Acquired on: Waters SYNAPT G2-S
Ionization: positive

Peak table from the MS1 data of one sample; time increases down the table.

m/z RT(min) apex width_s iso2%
287.916 13.90 7.9e2 28 -
367.829 13.90 6.8e2 36 -
275.889 13.90 6.4e2 55 -
192.921 13.90 5.8e2 35 -
135.992 13.90 5.2e2 55 -
192.932 13.90 5.1e2 28 -
234.863 13.90 5.0e2 52 -
411.755 13.90 5.0e2 47 -
217.859 13.90 4.3e2 39 -
220.112 13.90 3.3e2 51 -
127.973 13.90 3.0e2 24 -
202.895 13.90 2.9e2 20 -
347.817 13.90 2.8e2 60 -
282.907 13.90 2.8e2 55 -
197.904 13.90 2.7e2 36 -
343.809 13.90 2.6e2 59 -
128.971 13.90 2.6e2 63 -
157.898 13.90 2.1e2 49 -
158.962 13.97 2.2e3 47 -
142.966 13.97 1.6e3 35 -
172.977 13.97 9.7e2 43 -
219.897 13.97 7.4e2 39 -
131.963 13.97 5.2e2 20 -
389.811 13.97 5.0e2 67 -
247.884 13.97 4.7e2 43 -
210.940 13.97 4.3e2 43 -
219.931 13.97 4.2e2 52 -
183.918 13.97 3.4e2 21 -
291.860 13.97 3.1e2 31 -
228.891 13.97 2.9e2 31 -
326.867 13.97 1.8e2 20 -
140.972 13.97 1.8e2 28 -
288.917 14.03 5.2e2 52 -
193.947 14.03 5.0e2 40 -
152.922 14.03 3.9e2 36 -
325.867 14.03 3.8e2 31 -
361.819 14.03 3.6e2 52 -
263.871 14.03 3.2e2 36 -
295.869 14.03 2.9e2 59 -
199.944 14.03 2.8e2 28 -
171.943 14.03 2.4e2 24 -
399.797 14.03 2.3e2 59 -
295.834 14.03 2.1e2 28 -
181.414 14.03 1.9e2 36 -
166.084 14.11 4.1e2 84 -
329.848 14.11 3.6e2 31 -
248.905 14.11 3.3e2 39 -
156.041 14.11 3.1e2 35 -
193.420 14.11 3.0e2 23 -
194.947 14.11 2.8e2 36 -
251.900 14.17 8.2e2 55 -
177.901 14.17 5.6e2 44 -
276.885 14.17 4.8e2 44 -
193.936 14.17 4.3e2 36 -
206.948 14.17 4.2e2 55 -
402.808 14.17 2.8e2 24 -
229.882 14.17 2.6e2 23 -
211.927 14.17 2.6e2 43 -
172.408 14.17 1.7e2 42 -
412.799 14.17 1.5e2 44 -
359.836 14.22 2.9e2 16 -
369.829 14.22 2.8e2 32 -
194.938 14.22 2.7e2 55 -
322.888 14.22 2.6e2 52 -
185.890 14.22 2.3e2 24 -
337.857 14.22 2.1e2 36 -
218.866 14.22 2.1e2 32 -
247.901 14.22 1.8e2 28 -
211.934 14.22 1.5e2 32 -
263.904 14.30 4.3e2 59 -
445.802 14.30 3.7e2 51 -
212.921 14.36 2.1e2 47 -
197.899 14.43 1.3e2 32 -
168.926 14.49 2.2e2 28 -
144.983 14.57 2.0e2 31 -
